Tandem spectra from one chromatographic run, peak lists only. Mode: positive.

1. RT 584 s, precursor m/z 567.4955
{103.079, 40} {165.130, 33} {281.292, 129} {282.277, 475} {283.279, 98} {284.301, 34} {299.305, 54} {300.312, 41}
{309.327, 128} {310.311, 535} {311.313, 97} {312.303, 34} {327.338, 43} {471.449, 33} {565.478, 38} {567.496, 1000}

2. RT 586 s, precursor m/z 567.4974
{121.106, 55} {216.187, 46} {248.186, 53} {261.124, 53} {281.297, 98} {282.281, 547} {283.280, 203} {299.307, 158}
{305.282, 50} {309.323, 124} {310.307, 580} {311.315, 76} {327.336, 160} {565.480, 98} {565.600, 55} {567.495, 1000}

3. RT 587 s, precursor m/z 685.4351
{685.435, 1000}

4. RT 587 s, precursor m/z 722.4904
{383.139, 27} {439.204, 170} {440.206, 35} {495.265, 985} {496.269, 259} {497.272, 36} {551.328, 1000} {552.330, 343}
{553.336, 63} {607.390, 797} {608.393, 344} {609.396, 80} {663.452, 381} {664.457, 190} {665.458, 48} {685.436, 914}
{686.436, 39} {703.443, 11}

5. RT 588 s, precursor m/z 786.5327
{123.093, 16} {124.087, 1000} {125.080, 198} {126.085, 11} {439.200, 69} {440.208, 28} {495.264, 332} {496.267, 138}
{497.267, 18} {551.331, 395} {552.336, 104} {553.333, 21} {607.388, 323} {608.393, 144} {609.397, 20} {663.454, 203}
{664.459, 74} {665.473, 11}

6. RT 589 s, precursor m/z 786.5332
{122.098, 18} {124.087, 1000} {125.086, 226} {126.077, 29} {135.969, 15} {439.210, 37} {495.267, 294} {496.275, 65}
{551.330, 332} {552.332, 82} {553.335, 16} {607.388, 294} {608.393, 90} {615.496, 16} {616.505, 18} {663.456, 125}
{664.457, 60} {784.120, 17}

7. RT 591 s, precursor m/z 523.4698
{521.307, 34} {521.338, 50} {523.470, 1000}

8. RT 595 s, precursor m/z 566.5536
{151.108, 49} {209.993, 50} {236.243, 45} {252.268, 157} {264.269, 1000} {265.272, 177} {266.273, 55} {281.132, 42}
{281.293, 91} {282.278, 604} {283.280, 119} {284.289, 146} {299.318, 42} {309.327, 94} {310.307, 546} {311.308, 123}
{327.343, 62} {564.361, 46}

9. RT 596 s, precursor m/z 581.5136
{296.257, 51} {323.156, 47} {324.283, 84} {578.658, 61} {579.108, 49} {579.490, 80} {581.512, 1000}

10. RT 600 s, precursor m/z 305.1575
{185.028, 53} {305.158, 1000}

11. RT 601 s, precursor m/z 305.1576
{105.071, 74} {237.073, 46} {303.146, 132} {305.157, 1000}

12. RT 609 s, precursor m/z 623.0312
{269.938, 52} {289.942, 45} {331.952, 134} {351.962, 97} {353.955, 49} {393.970, 189} {413.976, 122} {415.975, 110}
{455.986, 213} {457.985, 68} {475.994, 258} {477.990, 358} {478.982, 61} {540.007, 960} {541.010, 128} {558.017, 296}
{559.014, 47} {623.032, 1000}

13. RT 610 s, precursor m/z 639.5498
{135.004, 51} {637.536, 378} {639.553, 1000}

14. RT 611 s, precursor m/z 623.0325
{289.944, 66} {290.929, 52} {329.952, 56} {331.951, 88} {351.962, 83} {393.970, 162} {395.968, 55} {413.979, 144}
{415.975, 116} {455.988, 127} {457.984, 70} {475.991, 182} {477.993, 357} {478.991, 50} {540.007, 942} {541.010, 107}
{558.019, 331} {623.033, 1000}

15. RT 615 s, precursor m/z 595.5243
{109.103, 52} {124.086, 76} {310.314, 233} {431.329, 54} {555.002, 59} {593.515, 315} {595.528, 1000}

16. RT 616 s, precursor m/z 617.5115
{207.014, 245} {250.177, 239} {268.985, 251} {269.941, 224} {291.953, 211} {393.962, 260} {415.969, 239} {455.988, 369}
{475.990, 208} {477.982, 447} {540.009, 1000} {558.005, 396} {559.524, 341} {615.448, 365} {615.565, 356} {617.514, 737}

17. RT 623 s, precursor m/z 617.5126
{195.102, 170} {204.974, 244} {249.151, 178} {331.952, 259} {333.952, 178} {395.976, 244} {408.050, 183} {455.982, 259}
{477.992, 215} {540.012, 1000} {559.520, 346} {615.578, 738} {617.522, 481}

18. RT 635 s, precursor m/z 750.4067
{693.349, 36} {694.354, 12} {695.350, 22} {709.380, 1000} {710.383, 418} {711.381, 443} {712.384, 148} {713.390, 18}
{750.404, 14}

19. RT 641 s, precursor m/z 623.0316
{290.928, 87} {331.957, 131} {349.967, 78} {351.959, 139} {393.970, 279} {413.976, 182} {415.971, 199} {455.991, 198}
{457.982, 78} {475.991, 271} {477.988, 488} {495.997, 83} {540.006, 1000} {541.006, 166} {542.011, 67} {558.013, 360}
{621.417, 90} {623.032, 883}

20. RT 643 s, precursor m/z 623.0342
{269.935, 70} {288.935, 54} {289.942, 55} {331.952, 159} {351.960, 150} {352.946, 50} {393.969, 134} {413.977, 158}
{415.967, 191} {455.990, 216} {475.996, 160} {477.992, 261} {540.006, 750} {541.011, 126} {558.015, 320} {620.429, 54}
{621.419, 52} {623.034, 1000}

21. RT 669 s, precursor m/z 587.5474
{200.020, 50} {225.960, 54} {287.113, 57} {585.445, 67} {587.549, 1000}

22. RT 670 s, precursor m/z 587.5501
{207.077, 51} {226.013, 58} {267.119, 54} {274.155, 62} {384.188, 63} {436.973, 55} {500.380, 63} {587.550, 1000}

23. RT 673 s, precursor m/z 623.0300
{289.941, 92} {331.951, 187} {333.954, 73} {351.952, 112} {393.978, 124} {395.967, 60} {411.984, 90} {413.974, 143}
{455.993, 211} {457.979, 74} {475.993, 292} {477.993, 320} {478.984, 98} {540.011, 814} {558.014, 230} {620.434, 66}
{621.399, 65} {623.033, 1000}

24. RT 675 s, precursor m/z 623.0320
{204.974, 84} {245.934, 97} {267.941, 81} {269.934, 107} {291.939, 98} {331.958, 171} {393.968, 246} {413.974, 175}
{415.976, 108} {455.988, 134} {457.974, 103} {475.983, 94} {477.985, 242} {540.004, 988} {541.012, 149} {558.019, 355}
{621.429, 133} {623.031, 1000}

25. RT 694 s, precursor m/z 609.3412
{141.996, 37} {311.290, 37} {354.951, 33} {419.347, 34} {438.296, 34} {473.225, 35} {609.341, 1000}

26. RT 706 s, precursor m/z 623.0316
{134.998, 71} {287.944, 79} {290.931, 70} {291.937, 87} {333.949, 74} {349.976, 84} {393.972, 144} {413.975, 106}
{415.971, 93} {455.987, 214} {457.981, 115} {475.987, 230} {477.989, 308} {540.007, 1000} {541.015, 119} {558.018, 305}
{621.416, 141} {623.034, 870}

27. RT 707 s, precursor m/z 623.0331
{207.979, 89} {289.946, 100} {329.955, 107} {331.954, 137} {351.960, 85} {393.963, 147} {415.967, 109} {455.988, 189}
{457.988, 81} {475.989, 325} {477.991, 389} {540.004, 756} {541.013, 195} {558.015, 340} {602.012, 95} {620.443, 81}
{621.422, 101} {623.031, 1000}

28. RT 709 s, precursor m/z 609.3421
{133.974, 71} {140.005, 81} {154.023, 55} {200.101, 60} {298.965, 74} {317.009, 62} {507.257, 57} {609.336, 1000}

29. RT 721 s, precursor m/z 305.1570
{211.024, 49} {212.239, 139} {303.184, 82} {305.157, 1000}

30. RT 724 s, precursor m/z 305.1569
{184.889, 12} {212.237, 76} {303.143, 18} {305.157, 1000}

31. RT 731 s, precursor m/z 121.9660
{107.069, 1000} {120.080, 479}

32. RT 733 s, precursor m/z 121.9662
{106.064, 101} {107.062, 1000} {108.071, 87} {109.079, 117} {120.075, 80}

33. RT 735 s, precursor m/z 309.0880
{144.980, 96} {186.993, 313} {188.989, 114} {204.890, 91} {214.871, 94} {218.862, 114} {227.038, 196} {228.018, 1000}
{229.013, 512} {230.019, 200} {230.138, 185} {231.013, 185} {236.890, 108} {245.044, 250} {266.287, 114} {268.062, 866}
{268.296, 182} {270.061, 263}

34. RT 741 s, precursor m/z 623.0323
{287.947, 47} {289.944, 62} {331.953, 99} {351.957, 88} {353.959, 49} {393.969, 217} {413.978, 125} {415.972, 133}
{455.988, 194} {457.982, 62} {475.993, 206} {477.989, 408} {478.990, 41} {540.006, 1000} {541.010, 120} {558.017, 317}
{559.019, 42} {623.031, 939}

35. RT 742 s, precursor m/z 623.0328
{269.938, 49} {289.943, 62} {290.930, 49} {329.958, 40} {331.954, 90} {351.961, 79} {393.971, 180} {413.978, 127}
{415.974, 129} {455.988, 199} {457.983, 51} {475.993, 215} {477.990, 366} {540.006, 940} {541.010, 105} {558.015, 295}
{559.018, 46} {623.032, 1000}

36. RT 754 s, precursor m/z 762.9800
{477.999, 80} {520.021, 75} {539.999, 222} {541.001, 87} {602.018, 474} {603.032, 168} {622.042, 133} {675.963, 87}
{677.961, 783} {678.963, 145} {679.969, 81} {693.956, 173} {695.972, 1000} {696.980, 165} {721.952, 673} {722.946, 121}
{739.969, 425} {740.951, 88}

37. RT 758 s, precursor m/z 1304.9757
{178.972, 38} {256.923, 34} {264.869, 33} {266.907, 51} {622.030, 105} {623.036, 40} {683.943, 110} {684.956, 31}
{701.964, 1000} {702.961, 165} {703.963, 392} {704.954, 79} {705.972, 66} {711.976, 35} {713.935, 33} {725.012, 32}
{1042.013, 35} {1304.969, 226}

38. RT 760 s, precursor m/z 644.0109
{187.941, 55} {230.880, 65} {248.896, 58} {250.938, 78} {254.921, 56} {277.803, 59} {277.889, 56} {282.859, 57}
{432.982, 84} {477.745, 59} {518.021, 63} {540.004, 62} {562.014, 71} {569.180, 75} {582.017, 111} {602.018, 118}
{622.025, 157} {644.015, 1000}

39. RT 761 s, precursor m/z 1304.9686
{135.116, 35} {246.856, 32} {266.913, 57} {278.911, 44} {282.889, 47} {323.909, 36} {622.031, 112} {683.952, 98}
{685.952, 38} {701.961, 1000} {702.957, 177} {703.959, 390} {704.972, 51} {705.979, 77} {711.955, 49} {1233.220, 31}
{1243.960, 45} {1304.976, 190}

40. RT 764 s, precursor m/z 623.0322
{269.936, 43} {289.942, 61} {331.954, 109} {351.960, 82} {353.953, 47} {393.970, 224} {395.967, 41} {413.977, 134}
{415.972, 146} {455.987, 195} {457.983, 74} {475.993, 221} {477.989, 394} {478.987, 43} {540.006, 985} {541.007, 111}
{558.018, 335} {623.032, 1000}

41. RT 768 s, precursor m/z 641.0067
{282.879, 122} {295.872, 80} {461.830, 78} {516.699, 74} {528.657, 87} {571.306, 91} {602.031, 1000} {603.022, 180}
{622.026, 198} {637.972, 105} {641.011, 148}

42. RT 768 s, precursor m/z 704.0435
{289.945, 49} {350.888, 49} {495.136, 59} {548.678, 48} {582.018, 125} {602.016, 173} {622.028, 217} {623.033, 60}
{644.010, 1000} {645.026, 59} {646.017, 52} {677.981, 49}

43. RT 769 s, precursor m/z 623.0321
{289.944, 57} {291.939, 42} {331.953, 118} {333.947, 42} {351.959, 80} {393.971, 202} {395.965, 42} {413.977, 134}
{415.972, 130} {455.988, 196} {457.984, 69} {475.993, 235} {477.989, 364} {478.988, 47} {540.006, 993} {541.007, 114}
{558.016, 337} {623.032, 1000}

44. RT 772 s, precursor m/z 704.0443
{287.103, 49} {347.830, 54} {582.004, 58} {602.010, 58} {622.024, 99} {644.008, 1000} {645.015, 193} {650.585, 52}
{651.493, 51} {685.966, 82} {696.956, 85} {701.636, 57}

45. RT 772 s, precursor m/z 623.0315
{269.938, 43} {287.947, 43} {289.943, 55} {329.957, 47} {331.954, 106} {351.961, 83} {353.953, 48} {393.970, 189}
{413.977, 134} {415.973, 141} {455.987, 179} {457.983, 70} {475.994, 236} {477.989, 374} {540.006, 989} {541.008, 108}
{558.016, 325} {623.032, 1000}

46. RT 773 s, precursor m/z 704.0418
{249.023, 44} {393.975, 48} {478.001, 51} {562.022, 51} {577.505, 57} {602.025, 109} {607.660, 46} {622.030, 110}
{644.008, 1000} {645.006, 142}

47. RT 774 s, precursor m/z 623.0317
{289.943, 64} {331.953, 98} {333.950, 44} {351.961, 69} {353.956, 44} {393.971, 203} {413.976, 135} {415.973, 125}
{455.988, 186} {457.985, 51} {475.995, 217} {477.990, 377} {478.990, 48} {540.006, 967} {541.009, 106} {558.016, 327}
{559.019, 45} {623.032, 1000}

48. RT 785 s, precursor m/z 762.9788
{477.981, 97} {540.004, 253} {582.013, 92} {602.019, 604} {622.034, 113} {677.960, 885} {678.975, 182} {693.969, 131}
{695.976, 1000} {696.973, 81} {697.051, 85} {711.975, 163} {719.978, 125} {720.953, 75} {721.952, 415} {722.969, 86}
{739.963, 816} {740.976, 183}

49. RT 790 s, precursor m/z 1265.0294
{622.037, 171} {623.039, 50} {644.011, 1000} {645.015, 252} {646.008, 57} {866.346, 41}

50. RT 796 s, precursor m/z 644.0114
{349.850, 60} {373.959, 51} {519.994, 51} {582.026, 86} {602.017, 333} {603.024, 68} {644.009, 1000}

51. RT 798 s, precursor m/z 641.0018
{518.021, 106} {593.196, 148} {602.023, 1000} {603.017, 414}

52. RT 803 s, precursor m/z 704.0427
{133.971, 46} {412.815, 43} {582.019, 51} {602.027, 164} {622.010, 73} {623.038, 43} {644.011, 1000} {645.020, 74}
{685.975, 96}

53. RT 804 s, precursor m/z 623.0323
{269.936, 39} {289.944, 61} {331.953, 118} {351.960, 74} {353.954, 41} {393.971, 211} {395.966, 41} {413.977, 135}
{415.973, 133} {455.989, 192} {457.984, 53} {475.995, 208} {477.990, 399} {540.006, 1000} {541.010, 98} {558.016, 335}
{559.023, 45} {623.032, 969}

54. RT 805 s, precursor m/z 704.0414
{535.960, 55} {602.016, 189} {603.033, 71} {622.030, 76} {644.011, 1000} {645.017, 164} {698.965, 65}

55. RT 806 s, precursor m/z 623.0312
{289.944, 73} {329.958, 50} {331.954, 111} {351.961, 89} {353.955, 54} {373.967, 47} {393.970, 227} {413.978, 125}
{415.973, 137} {455.987, 201} {457.985, 55} {475.993, 229} {477.989, 405} {478.988, 45} {540.007, 989} {541.007, 117}
{558.016, 343} {623.032, 1000}

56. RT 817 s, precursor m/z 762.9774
{477.984, 65} {540.000, 222} {582.017, 93} {602.019, 607} {604.024, 81} {622.029, 102} {655.965, 94} {675.952, 71}
{677.971, 638} {678.976, 84} {693.964, 146} {695.979, 1000} {696.981, 172} {701.932, 79} {721.952, 436} {722.954, 187}
{739.964, 425} {740.978, 114}

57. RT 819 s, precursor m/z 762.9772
{478.003, 107} {519.999, 122} {540.009, 302} {602.032, 434} {622.036, 152} {675.948, 137} {677.965, 817} {693.970, 110}
{695.979, 1000} {696.972, 256} {705.977, 89} {711.947, 83} {719.964, 112} {720.971, 88} {721.956, 535} {722.965, 241}
{739.967, 636} {740.959, 111}

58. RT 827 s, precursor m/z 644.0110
{138.981, 76} {228.975, 53} {314.860, 58} {491.913, 61} {497.994, 62} {527.873, 58} {540.016, 68} {540.989, 70}
{582.013, 70} {602.031, 248} {603.033, 71} {619.953, 62} {644.010, 1000}

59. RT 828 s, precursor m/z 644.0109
{229.923, 70} {262.891, 57} {540.004, 56} {562.008, 54} {602.019, 424} {603.026, 114} {637.976, 50} {644.011, 1000}

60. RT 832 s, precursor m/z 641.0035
{349.954, 99} {370.992, 99} {590.690, 96} {602.023, 1000} {603.029, 137} {640.998, 256}

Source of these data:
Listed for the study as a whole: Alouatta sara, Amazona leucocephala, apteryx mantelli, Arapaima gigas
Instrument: maXis
Method: Kinetex Polar C18, qTOF maXis, positive mode
Extract: methanol, 6x diluted
Project: FB-IIN-GNPS Bile acids animal extracts 88 pos
Tags: bile acids, animal extract
